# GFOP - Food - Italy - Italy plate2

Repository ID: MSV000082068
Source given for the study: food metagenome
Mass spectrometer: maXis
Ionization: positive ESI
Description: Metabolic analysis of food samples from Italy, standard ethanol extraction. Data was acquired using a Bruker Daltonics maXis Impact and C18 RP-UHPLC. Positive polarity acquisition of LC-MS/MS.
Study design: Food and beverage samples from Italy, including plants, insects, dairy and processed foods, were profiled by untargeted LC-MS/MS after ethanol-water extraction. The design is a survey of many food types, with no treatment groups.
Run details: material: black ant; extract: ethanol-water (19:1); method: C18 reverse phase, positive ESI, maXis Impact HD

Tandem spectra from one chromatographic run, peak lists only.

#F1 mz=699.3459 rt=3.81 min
# ++++ (70-100%)
324.168
# +++ (30-70%)
699.347 227.115 235.120
# ++ (10-30%)
325.170 207.125 263.103 376.187 166.062 306.156
# + (0-10%)
86.097 228.119 110.073 236.121 237.100 348.194 183.150 610.301

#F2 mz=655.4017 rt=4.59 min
# ++++ (70-100%)
211.145 183.152
# +++ (30-70%)
338.208 415.256 310.212
# ++ (10-30%)
451.293 339.212 416.259 212.147 86.097 205.118
# + (0-10%)
213.161 70.067 241.160 184.153 550.361 397.243 295.146

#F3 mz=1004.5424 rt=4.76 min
# ++++ (70-100%)
491.251 735.371
# +++ (30-70%)
1004.544 326.174 736.371
# ++ (10-30%)
227.101 806.404 492.255 839.466 514.299 807.412 471.225 570.293 217.134
# + (0-10%)
270.182 245.127 737.377 740.400

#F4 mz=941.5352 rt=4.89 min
# ++++ (70-100%)
292.129 941.536 421.173
# +++ (30-70%)
136.076 181.098 441.308
# ++ (10-30%)
730.379 730.951 731.454 275.103 422.174 231.172 197.130 615.869 826.456 211.145 169.135 258.110

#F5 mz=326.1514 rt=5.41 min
# ++++ (70-100%)
185.071
# +++ (30-70%)
213.065
# ++ (10-30%)
195.056 167.059 280.147 186.075
# + (0-10%)
168.065 214.070 140.053 281.142 187.073

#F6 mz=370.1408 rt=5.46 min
# ++++ (70-100%)
229.061
# +++ (30-70%)
257.057
# ++ (10-30%)
211.050 239.046 324.136 230.066 183.056
# + (0-10%)
258.059 256.072 212.053 306.123 262.139

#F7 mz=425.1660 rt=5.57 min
# ++++ (70-100%)
270.114 224.107
# +++ (30-70%)
204.045 124.088 196.113 254.118 425.167 195.106 239.132
# ++ (10-30%)
255.091 186.033 242.118 240.139 271.118 238.125 225.110
# + (0-10%)
181.087 122.070

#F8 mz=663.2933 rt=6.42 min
# ++++ (70-100%)
337.274
# ++ (10-30%)
155.012 338.278
# + (0-10%)
234.978 229.050 473.260 291.003 339.284 173.024 137.136

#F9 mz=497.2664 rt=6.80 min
# ++++ (70-100%)
184.074
# +++ (30-70%)
457.232
# ++ (10-30%)
361.274 337.281 104.109
# + (0-10%)
133.106 185.079 91.053 195.007 477.175

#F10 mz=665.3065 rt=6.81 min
# ++++ (70-100%)
339.291
# ++ (10-30%)
340.294 155.012
# + (0-10%)
229.048 265.253 173.022 341.298 247.058 234.976 337.274 211.038 535.346 291.004

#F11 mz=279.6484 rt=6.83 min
# ++++ (70-100%)
184.074
# +++ (30-70%)
104.108 180.958 198.968 125.002 112.993
# ++ (10-30%)
172.953 154.941 86.098 136.933 192.960 162.946 118.922 131.004 210.970 228.978 124.086 156.011

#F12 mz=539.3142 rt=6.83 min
# ++++ (70-100%)
483.248
# +++ (30-70%)
184.074 104.109
# ++ (10-30%)
146.983 484.252 337.275
# + (0-10%)
86.098 502.331 125.001 439.223 539.309 473.198 338.279 359.261 337.201

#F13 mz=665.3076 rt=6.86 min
# ++++ (70-100%)
339.291
# +++ (30-70%)
340.293
# ++ (10-30%)
155.012
# + (0-10%)
173.021 341.299 234.977 211.037 663.378 291.003 229.048 401.068 475.283

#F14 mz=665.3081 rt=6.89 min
# ++++ (70-100%)
339.291
# ++ (10-30%)
340.296 155.011
# + (0-10%)
229.047 337.271 265.255 234.979 341.299 173.023 247.060 475.278 211.036 98.985 459.214 291.004

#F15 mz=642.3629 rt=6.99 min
# ++++ (70-100%)
339.291
# +++ (30-70%)
558.320
# ++ (10-30%)
188.093 152.073 340.294 540.305 559.325
# + (0-10%)
220.038 206.101 122.060 606.339 170.081 140.071 294.070 541.308 134.062 135.119 588.323

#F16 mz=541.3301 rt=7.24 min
# ++++ (70-100%)
485.264
# ++ (10-30%)
104.108 146.983 339.294 486.266
# + (0-10%)
184.073 86.098 487.271 475.212 340.287

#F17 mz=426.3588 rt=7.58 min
# ++++ (70-100%)
426.358 85.030
# ++ (10-30%)
144.102 367.289
# + (0-10%)
265.252 109.102 86.033 95.087 368.292 247.241 149.135 97.102 283.196 121.101 135.119 311.221 145.106 269.176

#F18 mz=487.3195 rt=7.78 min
# ++++ (70-100%)
447.285
# ++ (10-30%)
448.290 367.321
# + (0-10%)
429.272 463.248 145.999 481.257 368.326

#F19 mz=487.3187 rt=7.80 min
# ++++ (70-100%)
447.286
# ++ (10-30%)
367.319 448.283 429.276
# + (0-10%)
145.997 184.069 463.247

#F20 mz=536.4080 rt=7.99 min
# ++++ (70-100%)
104.108 536.408 184.075
# ++ (10-30%)
125.001 86.097
# + (0-10%)
185.077 114.130 105.110 166.063 518.395

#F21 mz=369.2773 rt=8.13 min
# ++++ (70-100%)
322.349
# +++ (30-70%)
323.352
# ++ (10-30%)
369.278
# + (0-10%)
95.088 263.231 324.354 149.136 81.072 309.281

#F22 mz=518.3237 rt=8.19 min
# ++++ (70-100%)
447.286
# ++ (10-30%)
448.288 518.324 120.966 367.318
# + (0-10%)
363.172 449.291 429.278 475.316 184.073 192.002 307.112 173.992 145.997 104.106 368.323 516.393 176.994

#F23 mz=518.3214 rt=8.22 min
# ++++ (70-100%)
447.287
# +++ (30-70%)
448.288
# ++ (10-30%)
518.321 192.005 367.318
# + (0-10%)
184.076 515.359 363.173 120.968 429.277 173.988 449.292 146.001

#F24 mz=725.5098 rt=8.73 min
# ++++ (70-100%)
599.503
# +++ (30-70%)
600.509
# ++ (10-30%)
337.276 263.238
# + (0-10%)
379.283 183.041 597.495 338.273 601.514 123.117 95.085 81.071 184.072 109.105 67.056 264.241 137.132 367.285

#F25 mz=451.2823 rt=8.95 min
# ++++ (70-100%)
451.283
# +++ (30-70%)
343.224
# + (0-10%)
344.229

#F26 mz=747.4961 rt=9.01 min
# ++++ (70-100%)
148.998 747.493
# +++ (30-70%)
621.486 622.489 184.075 575.503
# ++ (10-30%)
599.504 577.521 600.507 467.252 576.506
# + (0-10%)
745.478 623.488 393.296 263.238 601.503 639.495 150.001

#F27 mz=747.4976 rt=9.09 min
# ++++ (70-100%)
148.998 747.492 621.487
# +++ (30-70%)
575.503 184.074 622.492 599.501
# ++ (10-30%)
576.509 577.516 467.251 600.508
# + (0-10%)
603.530 623.495 578.526 639.502 245.229 149.136 239.240

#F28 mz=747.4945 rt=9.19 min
# ++++ (70-100%)
148.998 747.492 621.484
# +++ (30-70%)
575.503 184.074 622.487 599.503
# ++ (10-30%)
576.511 600.508 577.514 467.254 263.238
# + (0-10%)
601.514 313.273 393.299 623.492 95.088 337.277

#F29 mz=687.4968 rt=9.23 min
# ++++ (70-100%)
561.488
# +++ (30-70%)
562.493
# ++ (10-30%)
225.221 183.041 299.261
# + (0-10%)
263.237 337.277 563.494 184.076 137.133 685.455 147.119 95.087

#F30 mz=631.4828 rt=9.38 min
# ++++ (70-100%)
206.191
# +++ (30-70%)
472.452
# ++ (10-30%)
207.195 473.455
# + (0-10%)
308.296 184.074 490.465 234.219 189.160 491.471
